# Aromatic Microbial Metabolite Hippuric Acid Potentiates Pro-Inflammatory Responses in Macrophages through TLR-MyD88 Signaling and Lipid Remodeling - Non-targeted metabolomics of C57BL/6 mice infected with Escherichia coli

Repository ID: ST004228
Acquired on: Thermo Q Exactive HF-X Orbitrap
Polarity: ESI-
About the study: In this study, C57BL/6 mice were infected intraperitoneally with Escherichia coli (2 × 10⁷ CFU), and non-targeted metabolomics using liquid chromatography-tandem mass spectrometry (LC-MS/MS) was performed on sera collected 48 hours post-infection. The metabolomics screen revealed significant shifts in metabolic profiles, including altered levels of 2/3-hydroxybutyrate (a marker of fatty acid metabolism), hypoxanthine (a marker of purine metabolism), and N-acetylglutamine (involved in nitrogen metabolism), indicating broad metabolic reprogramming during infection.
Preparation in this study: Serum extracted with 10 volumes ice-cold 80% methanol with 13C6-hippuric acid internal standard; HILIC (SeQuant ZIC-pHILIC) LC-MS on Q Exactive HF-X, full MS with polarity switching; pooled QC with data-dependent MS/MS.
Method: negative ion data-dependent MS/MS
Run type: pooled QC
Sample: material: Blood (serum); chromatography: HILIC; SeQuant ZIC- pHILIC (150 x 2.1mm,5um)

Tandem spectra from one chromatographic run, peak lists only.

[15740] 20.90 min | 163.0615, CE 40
{"peaks": {"61.9883": 46, "89.0427": 38, "101.0242": 49, "115.9203": 38, "116.9208": 1000, "122.9671": 34, "133.0658": 158, "145.8902": 108, "147.0812": 40, "163.0624": 155}}

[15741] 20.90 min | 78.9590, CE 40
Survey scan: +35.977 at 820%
{"peaks": {"59.9906": 30, "66.3580": 29, "66.6456": 27, "76.5960": 29, "78.9590": 1000}}

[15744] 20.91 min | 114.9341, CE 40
{"peaks": {"60.0704": 13, "97.9313": 302, "114.9341": 1000}}

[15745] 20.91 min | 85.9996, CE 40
{"peaks": {"73.7615": 54, "77.6373": 47, "85.9996": 1000}}

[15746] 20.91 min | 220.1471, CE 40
{"peaks": {"55.0364": 12, "55.0444": 11, "116.9285": 24, "148.0527": 67, "175.9929": 9, "187.8534": 18, "205.1236": 294, "220.1476": 1000}}

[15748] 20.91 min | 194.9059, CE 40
{"peaks": {"107.0133": 54, "116.9289": 51, "117.9281": 77, "125.0243": 74, "135.0088": 305, "153.0192": 94, "160.8929": 63, "177.8953": 915, "178.9032": 115, "181.0019": 1000, "184.2009": 31}}

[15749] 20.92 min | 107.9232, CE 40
{"peaks": {"62.8252": 113, "79.4983": 124, "90.9237": 229, "99.9259": 1000, "101.3398": 148}}

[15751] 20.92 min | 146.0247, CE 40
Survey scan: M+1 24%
{"peaks": {"69.5253": 269, "146.0246": 1000}}

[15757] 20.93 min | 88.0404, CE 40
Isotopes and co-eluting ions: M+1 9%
{"peaks": {"65.3567": 250, "88.0405": 1000}}

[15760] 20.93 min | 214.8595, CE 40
{"peaks": {"79.9139": 39, "90.9236": 79, "97.9309": 38, "114.9340": 349, "116.9285": 341, "197.8568": 1000, "214.8598": 746}}

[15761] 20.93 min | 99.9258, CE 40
{"peaks": {"55.2677": 40, "80.0636": 43, "84.2684": 38, "99.9258": 1000}}

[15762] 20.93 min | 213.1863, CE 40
{"peaks": {"197.9919": 1000, "213.1863": 562}}

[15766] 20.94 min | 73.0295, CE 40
{"peaks": {"63.8996": 24, "67.9448": 21, "73.0295": 1000}}

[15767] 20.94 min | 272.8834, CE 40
{"peaks": {"61.9883": 78, "116.9286": 1000, "236.8625": 37, "272.8835": 291}}

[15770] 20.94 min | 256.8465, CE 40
{"peaks": {"116.9286": 1000, "156.8954": 32, "256.8498": 31}}

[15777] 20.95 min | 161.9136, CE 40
{"peaks": {"115.9207": 1000, "161.9138": 186}}

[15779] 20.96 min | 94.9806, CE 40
{"peaks": {"53.2779": 31, "54.0592": 30, "54.1977": 30, "65.5611": 31, "77.9696": 1000, "80.7129": 37}}

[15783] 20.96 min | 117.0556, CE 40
{"peaks": {"99.9258": 1000}}

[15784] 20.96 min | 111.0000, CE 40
{"peaks": {"65.9985": 375, "110.9999": 1000}}

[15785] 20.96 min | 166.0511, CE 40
{"peaks": {"79.9574": 575, "80.9652": 37, "166.0543": 1000}}

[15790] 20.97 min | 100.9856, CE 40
{"peaks": {"51.2543": 592, "56.9955": 1000, "63.5115": 615, "70.8113": 568}}

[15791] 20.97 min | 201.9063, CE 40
{"peaks": {"99.9257": 48, "116.9286": 1000}}

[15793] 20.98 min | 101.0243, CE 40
{"peaks": {"63.6699": 1000}}

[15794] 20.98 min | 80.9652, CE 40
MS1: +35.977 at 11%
{"peaks": {"62.9166": 42, "76.9915": 38, "78.9590": 88, "80.9652": 1000}}

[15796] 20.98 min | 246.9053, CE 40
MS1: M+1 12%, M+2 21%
{"peaks": {"65.7139": 44, "82.6865": 43, "94.7524": 43, "106.7559": 43, "127.1174": 45, "161.5914": 43, "163.3119": 48, "246.9055": 1000}}

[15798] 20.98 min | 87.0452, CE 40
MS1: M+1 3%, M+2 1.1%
{"peaks": {"52.9185": 36, "53.3795": 35, "58.6259": 39, "70.5248": 36, "78.9590": 95, "81.5144": 38, "87.0452": 1000}}

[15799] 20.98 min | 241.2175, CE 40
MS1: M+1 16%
{"peaks": {"225.0256": 22, "241.2176": 1000}}

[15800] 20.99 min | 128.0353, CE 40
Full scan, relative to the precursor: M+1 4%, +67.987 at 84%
{"peaks": {"55.2844": 210, "71.0781": 231, "71.3647": 236, "89.7705": 231, "128.0351": 1000}}

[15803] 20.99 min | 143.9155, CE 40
{"peaks": {"56.8470": 262, "65.8344": 250, "99.9258": 1000, "138.2010": 256}}

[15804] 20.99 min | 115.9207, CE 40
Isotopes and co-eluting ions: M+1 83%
{"peaks": {"99.9258": 644, "114.0741": 92, "115.9207": 1000}}

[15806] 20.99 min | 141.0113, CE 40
{"peaks": {"70.8830": 245, "88.8788": 255, "141.0117": 1000}}

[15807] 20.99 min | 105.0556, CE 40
{"peaks": {"69.5877": 1000, "83.6013": 823, "97.2642": 847}}

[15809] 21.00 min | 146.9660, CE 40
{"peaks": {"61.9881": 1000}}

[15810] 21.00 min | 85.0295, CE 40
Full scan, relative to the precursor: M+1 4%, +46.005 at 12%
{"peaks": {"53.4481": 167, "69.6298": 197, "85.0293": 1000}}

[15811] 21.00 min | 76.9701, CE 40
{"peaks": {"59.9671": 21, "59.9851": 17, "76.9701": 1000}}

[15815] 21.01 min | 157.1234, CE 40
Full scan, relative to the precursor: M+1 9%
{"peaks": {"78.1607": 807, "83.4585": 834, "104.0300": 1000, "106.7931": 797, "118.1994": 924, "118.7762": 869}}

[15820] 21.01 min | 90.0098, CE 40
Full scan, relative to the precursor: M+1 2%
{"peaks": {"89.3204": 15, "89.6165": 14, "90.0098": 1000}}

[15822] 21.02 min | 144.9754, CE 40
{"peaks": {"85.6232": 1000, "117.3708": 672}}

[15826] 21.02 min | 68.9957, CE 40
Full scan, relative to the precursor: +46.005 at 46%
{"peaks": {"54.3823": 52, "61.1295": 70, "62.6931": 69, "68.9958": 1000}}

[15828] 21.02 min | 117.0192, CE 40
{"peaks": {"99.9258": 1000}}
